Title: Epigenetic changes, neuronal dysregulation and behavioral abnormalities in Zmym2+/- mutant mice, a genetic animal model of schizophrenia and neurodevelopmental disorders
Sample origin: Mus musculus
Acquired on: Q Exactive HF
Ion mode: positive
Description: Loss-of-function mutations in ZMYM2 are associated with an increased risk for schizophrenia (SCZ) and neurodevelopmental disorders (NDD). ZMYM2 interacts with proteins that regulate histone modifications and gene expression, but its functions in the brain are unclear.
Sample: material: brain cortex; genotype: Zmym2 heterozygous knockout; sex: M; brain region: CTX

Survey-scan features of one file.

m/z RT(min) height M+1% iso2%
130.050 0.42 6.3e5 4 -
137.046 0.42 5.3e5 - -
159.969 0.42 4.7e5 - -
134.045 0.42 3.4e5 - -
223.988 0.42 2.4e5 - -
147.076 0.43 1.3e6 4 -
146.173 0.43 1.1e6 - -
201.233 0.43 1.1e6 - -
125.987 0.43 9.7e5 - -
104.071 0.43 9.0e5 3 -
118.086 0.43 7.8e5 - -
182.985 0.43 6.5e5 - -
128.144 0.43 6.3e5 9 -
175.119 0.43 5.6e5 6 -
116.107 0.43 5.0e5 - -
184.073 0.43 3.3e5 - -
142.026 0.43 2.4e5 - -
146.165 0.43 2.7e6 8 -
102.128 0.43 1.7e6 7 -
148.060 0.43 1.4e6 5 -
114.066 0.43 5.9e5 4 -
101.115 0.43 5.3e5 - -
162.113 0.43 3.9e5 6 -
104.107 0.43 3.7e5 3 -
215.090 0.43 2.5e5 - -
147.076 0.44 8.3e5 6 -
247.167 0.44 6.2e5 13 -
72.081 0.44 5.3e5 6 13
118.065 0.44 4.6e5 - -
118.123 0.44 3.8e5 7 -
89.107 0.44 3.6e5 6 -
84.044 0.44 3.2e5 - -
125.987 0.44 1.2e6 4 -
84.960 0.44 5.4e5 - -
88.076 0.44 2.6e5 7 -
171.186 0.44 2.3e5 - -
100.076 0.45 1.9e6 - -
141.959 0.45 1.7e6 4 -
128.144 0.45 6.8e5 8 -
182.985 0.45 1.1e6 6 -
118.087 0.46 6.8e5 6 -
116.107 0.46 6.1e5 7 -
72.081 0.46 4.8e5 - -
167.013 0.46 3.8e5 6 -
117.139 0.46 2.4e6 - -
141.001 0.46 4.6e5 - -
100.076 0.47 2.0e6 - -
124.087 0.48 3.7e5 - -
116.107 0.49 5.5e5 - -
167.013 0.49 3.2e5 - -
124.087 0.50 8.6e5 - -
158.027 0.50 5.2e5 - -
100.076 0.50 2.0e6 - -
760.584 0.50 1.0e6 44 11
734.569 0.50 6.6e5 38 11
100.076 0.52 2.1e6 - -
444.405 0.52 2.8e5 32 -
100.112 0.52 1.0e6 - -
198.185 0.54 1.4e6 - -
124.087 0.54 1.5e6 - -
100.076 0.56 2.0e6 - -
125.071 0.56 4.0e5 - -
166.098 0.56 3.4e5 - -
132.102 0.57 2.3e5 8 -
124.087 0.58 2.3e6 - -
132.077 0.58 2.4e5 - -
166.098 0.59 3.4e5 - -
116.107 0.59 2.8e5 - -
125.071 0.61 4.5e5 - -
124.087 0.64 3.0e6 - -
100.076 0.64 2.0e6 - -
166.098 0.64 4.4e5 - -
125.071 0.65 4.9e5 - -
123.092 0.65 2.7e5 - -
198.185 0.65 1.4e6 - -
100.076 0.66 1.9e6 - -
114.067 0.66 2.8e5 - -
125.071 0.68 5.0e5 - -
100.076 0.69 1.9e6 - -
125.071 0.70 4.9e5 - -
166.098 0.70 4.6e5 - -
123.092 0.70 3.1e5 - -
100.076 0.71 1.9e6 - -
166.098 0.71 4.2e5 - -
125.091 0.72 2.3e5 - -
125.071 0.72 4.7e5 - -
201.233 0.72 3.6e5 - -
145.170 0.73 7.4e5 - -
102.128 0.73 6.8e5 - -
125.091 0.74 2.3e5 - -
102.128 0.75 7.6e5 - -
116.107 0.75 3.3e5 - -
201.233 0.76 4.2e5 - -
145.170 0.76 8.1e5 - -
75.100 0.76 4.4e5 - -
195.088 0.76 2.9e5 - -
166.098 0.77 4.6e5 - -
171.186 0.77 2.3e5 13 -
158.027 0.77 2.3e5 - -
201.233 0.77 4.1e5 - -
116.107 0.79 3.0e5 - -
114.066 0.79 2.5e5 - -
116.107 0.80 3.0e5 - -
196.170 0.81 8.0e5 - -
166.098 0.81 4.5e5 - -
123.092 0.82 3.5e5 8 80
125.071 0.84 5.2e5 - -
166.098 0.84 4.9e5 - -
145.170 0.86 7.4e5 - -
116.107 0.87 2.7e5 - -
195.088 0.88 3.0e5 - -
114.067 0.88 2.3e5 - -
198.185 0.89 1.4e6 - -
166.098 0.90 5.2e5 - -
125.091 0.90 3.6e5 - -
296.045 0.91 4.7e5 - -
100.076 0.91 1.8e6 - -
125.071 0.91 5.7e5 - -
116.107 0.91 2.5e5 - -
100.076 0.92 2.0e6 - -
196.170 0.92 8.0e5 - -
195.088 0.94 3.0e5 - -
166.098 0.95 5.2e5 - -
195.088 0.96 2.9e5 - -
100.076 0.98 1.9e6 - -
166.098 0.98 5.1e5 - -
102.128 0.98 5.1e5 - -
125.071 0.99 5.5e5 - -
116.107 1.00 2.5e5 - -
198.185 1.02 1.3e6 - -
100.112 1.02 5.1e5 - -
166.098 1.02 5.2e5 - -
123.092 1.02 4.0e5 8 -
195.088 1.02 3.2e5 - -
114.067 1.03 2.4e5 - -
116.107 1.04 2.3e5 - -
100.076 1.06 1.8e6 - -
198.185 1.06 1.3e6 - -
145.170 1.06 8.7e5 - -
196.170 1.06 7.8e5 - -
123.092 1.06 3.8e5 9 -
100.076 1.08 1.8e6 - -
760.629 1.08 3.4e5 46 12
125.071 1.08 4.9e5 - -
313.273 1.09 3.1e5 20 -
774.608 1.09 2.3e5 48 13
100.076 1.10 1.8e6 - -
145.170 1.10 8.5e5 - -
166.098 1.10 5.0e5 - -
357.278 1.16 6.8e5 - -
100.076 1.17 1.9e6 - -
125.071 1.18 5.5e5 - -
166.098 1.18 5.5e5 - -
123.092 1.18 4.0e5 - -
196.170 1.19 8.0e5 - -
100.076 1.22 1.9e6 - -
195.088 1.23 3.3e5 - -
166.098 1.23 5.4e5 - -
198.185 1.26 1.4e6 - -
74.097 1.27 2.7e6 - -
145.170 1.28 5.3e5 - -
74.096 1.28 2.8e6 - -
198.185 1.28 1.4e6 - -
196.170 1.29 7.9e5 - -
166.098 1.29 6.3e5 - -
125.071 1.29 5.9e5 - -
100.076 1.30 1.9e6 6 -
195.088 1.31 3.7e5 - -
166.098 1.31 6.9e5 - -
145.170 1.32 5.1e5 - -
74.096 1.33 2.1e6 - -
166.098 1.33 7.0e5 - -
100.076 1.34 2.1e6 - -
126.092 1.35 2.8e5 - -
100.076 1.35 2.1e6 6 -
125.071 1.35 7.2e5 - -
195.088 1.35 3.8e5 - -
100.076 1.36 2.2e6 6 -
166.098 1.37 7.6e5 - -
126.092 1.38 3.0e5 - -
74.096 1.40 1.6e6 - -
195.088 1.41 4.0e5 - -
123.092 1.43 5.2e5 8 -
100.076 1.44 2.1e6 - -
166.098 1.44 8.1e5 - -
145.170 1.46 3.6e5 - -
140.107 1.46 2.5e5 - -
125.071 1.46 8.0e5 - -
100.076 1.47 2.1e6 - -
126.092 1.47 3.1e5 - -
125.071 1.48 7.0e5 8 -
195.088 1.49 4.0e5 - -
100.076 1.49 1.9e6 - -
198.185 1.49 1.6e6 - -
196.170 1.49 9.6e5 - -
145.170 1.49 3.5e5 - -
74.097 1.50 8.7e5 - -
100.076 1.51 2.1e6 - -
125.091 1.52 4.7e5 - -
100.076 1.54 1.9e6 - -
197.081 1.57 2.1e6 10 1
795.628 1.57 7.9e5 59 17
662.572 1.58 1.7e6 45 -
686.571 1.58 2.7e5 51 -
684.202 1.58 4.1e5 57 37
610.184 1.59 8.6e5 49 31
536.166 1.60 1.1e6 40 25
658.541 1.61 6.3e5 41 -
634.540 1.61 4.3e5 40 6
660.557 1.61 4.1e5 47 -
680.479 1.62 2.3e6 48 11
708.511 1.62 1.1e6 48 13
125.071 1.62 4.1e5 - -
628.195 1.62 2.4e5 52 28
100.076 1.64 1.8e6 - -
682.362 1.65 6.5e5 38 9
196.170 1.65 9.3e5 - -
654.332 1.66 2.8e6 36 8
637.305 1.66 9.3e5 37 8
100.076 1.67 1.7e6 - -
550.557 1.67 2.5e5 40 -
420.332 1.68 3.8e5 22 -
196.170 1.68 9.1e5 - -
429.373 1.68 6.0e5 - -
430.381 1.68 4.2e5 33 6
403.232 1.68 2.5e5 21 -
125.071 1.70 4.9e5 - -
284.295 1.70 4.7e5 20 -
100.076 1.70 1.6e6 - -
198.185 1.70 1.5e6 - -
149.023 1.70 3.0e5 8 -
256.263 1.71 4.4e5 19 -
279.159 1.71 2.8e5 17 -
163.075 1.72 3.7e5 11 -
531.408 1.73 3.8e5 29 5
612.555 1.74 2.8e5 36 -
92.336 1.74 4.1e5 - -
118.065 1.75 2.9e5 - -
223.988 1.75 9.9e5 - -
313.273 1.75 3.8e5 22 -
203.179 1.75 3.7e5 22 -
339.289 1.75 3.6e5 22 -
395.367 1.75 3.2e5 32 -
105.070 1.75 2.9e5 - -
92.337 1.76 1.2e6 - -
161.133 1.76 1.1e6 16 -
135.117 1.76 8.7e5 - -
175.148 1.76 8.7e5 - -
147.117 1.76 7.5e5 13 -
372.361 1.76 6.9e5 - -
121.102 1.76 6.5e5 - -
81.070 1.76 5.9e5 - -
189.164 1.76 4.2e5 16 -
109.101 1.76 4.2e5 - -
341.305 1.76 4.0e5 21 -
383.367 1.76 3.7e5 24 -
92.588 1.76 3.5e5 - -
370.365 1.76 3.5e5 21 -
149.096 1.76 3.5e5 - -
233.226 1.76 3.2e5 15 -
313.289 1.76 2.8e5 23 -
123.117 1.76 2.6e5 - -
259.242 1.77 2.9e5 - -
624.501 1.77 2.8e5 46 -
100.076 1.77 1.5e6 - -
189.112 1.77 9.5e5 - -
92.336 1.78 1.4e6 - -
243.211 1.78 9.5e5 25 -
135.117 1.78 8.3e5 13 -
149.096 1.78 6.4e5 11 -
95.085 1.78 5.7e5 - -
149.133 1.78 5.0e5 15 -
219.211 1.78 4.9e5 - -
92.587 1.78 4.0e5 - -
370.340 1.78 3.3e5 - -
337.201 1.78 1.8e6 19 -
133.101 1.78 1.7e6 11 -
91.054 1.78 1.0e6 7 -
205.195 1.78 3.9e5 17 -
217.195 1.78 3.8e5 - -
229.195 1.78 2.9e5 23 -
285.257 1.78 2.8e5 28 -
93.070 1.78 2.3e5 - -
196.170 1.80 6.3e5 - -
223.988 1.80 1.2e6 7 4
91.054 1.80 8.4e5 - -
507.272 1.80 8.0e5 37 8
257.226 1.80 4.9e5 - -
171.102 1.80 4.4e5 - -
523.246 1.80 4.1e5 29 -
109.101 1.80 3.4e5 15 -
411.326 1.80 3.0e5 37 -
119.086 1.80 2.7e5 - -
219.196 1.80 2.4e5 - -
383.331 1.81 1.2e6 30 -
250.988 1.81 5.5e5 - -
277.128 1.81 5.2e5 - -
381.315 1.81 1.3e6 - -
100.076 1.82 1.5e6 - -
382.318 1.83 4.0e5 - -
648.629 1.83 2.7e6 45 10
646.613 1.83 1.2e6 42 -
630.618 1.83 6.9e5 47 9
198.185 1.84 1.3e6 - -
620.597 1.84 6.4e5 43 -
283.242 1.84 2.4e5 21 -
98.984 1.85 3.0e5 - -
401.341 1.85 3.0e5 26 -
592.566 1.85 1.8e6 44 -
267.172 1.85 1.5e6 12 2
87.044 1.85 5.1e5 - -
594.583 1.85 5.0e5 46 11
574.555 1.85 4.6e5 39 -
205.144 1.86 7.8e5 11 -
100.076 1.86 1.4e6 - -
141.132 1.88 5.9e5 - -
141.134 1.88 4.4e5 - -
562.519 1.88 2.6e5 34 107
141.636 1.88 2.6e5 - -
254.211 1.89 3.2e6 - -
536.504 1.89 7.4e5 43 -
520.509 1.89 6.8e5 37 -
538.520 1.89 2.2e6 39 7
399.250 1.89 1.2e6 15 -
586.517 1.89 3.7e5 50 -
518.494 1.89 2.8e5 35 -
191.143 1.89 1.3e6 - -
703.707 1.89 3.6e5 45 -
366.373 1.90 2.8e6 28 4
181.159 1.90 6.9e5 - -
199.189 1.90 1.2e6 9 -
256.227 1.91 2.5e6 - -
163.148 1.91 2.5e6 - -
272.222 1.91 1.8e6 16 -
340.357 1.91 1.7e6 23 -
170.154 1.91 1.7e6 - -
81.070 1.91 1.4e6 - -
237.185 1.91 6.7e5 - -
214.180 1.92 2.6e6 - -
219.174 1.92 2.6e5 - -
84.584 1.92 2.3e6 - -
84.585 1.92 1.9e6 - -
408.308 1.92 1.4e6 - -
118.065 1.92 1.0e6 - -
321.315 1.92 1.0e6 31 -
156.138 1.92 5.7e5 - -
84.835 1.92 5.6e5 - -
84.836 1.92 4.0e5 - -
75.074 1.92 3.9e5 - -
75.074 1.92 2.3e5 - -
95.085 1.93 3.3e6 10 6
227.164 1.93 2.6e6 16 -
723.661 1.93 2.5e6 53 11
175.148 1.93 2.1e6 - -
236.201 1.93 6.0e5 20 -
340.321 1.93 5.5e5 30 -
150.140 1.93 3.7e5 - -
81.070 1.93 2.1e6 10 -
123.117 1.93 9.4e5 - -
245.175 1.93 7.4e5 15 -
133.101 1.93 6.4e5 - -
105.070 1.93 4.8e5 - -
179.143 1.93 4.2e5 - -
83.085 1.93 3.8e5 - -
94.078 1.93 3.4e5 - -
99.080 1.93 2.9e5 - -
141.091 1.93 2.8e5 - -
123.081 1.93 2.5e5 - -
245.188 1.93 2.5e5 - -
181.159 1.93 3.5e6 13 -
170.154 1.93 3.2e6 13 -
771.645 1.93 3.2e6 54 12
192.151 1.93 2.9e6 17 -
431.384 1.93 2.2e6 29 -
100.076 1.93 2.1e6 - -
114.092 1.93 1.8e6 9 -
285.217 1.93 1.7e6 - -
107.086 1.93 1.6e6 - -
128.107 1.93 1.5e6 11 -
91.054 1.93 1.3e6 - -
149.133 1.93 1.3e6 - -
199.193 1.93 1.3e6 - -
227.187 1.93 1.2e6 - -
267.207 1.93 1.1e6 17 -
131.086 1.93 1.0e6 - -
224.165 1.93 1.0e6 19 18
147.117 1.93 9.9e5 18 -
121.102 1.93 9.2e5 - -
240.196 1.93 8.7e5 - -
97.065 1.93 7.7e5 - -
227.177 1.93 7.4e5 22 15
111.081 1.93 5.6e5 - -
149.096 1.93 5.1e5 - -
79.054 1.93 4.8e5 - -
424.282 1.93 4.3e5 25 -
174.140 1.93 4.2e5 - -
72.044 1.93 4.0e5 - -
180.175 1.93 4.0e5 - -
165.128 1.93 3.6e5 - -
206.154 1.93 3.5e5 - -
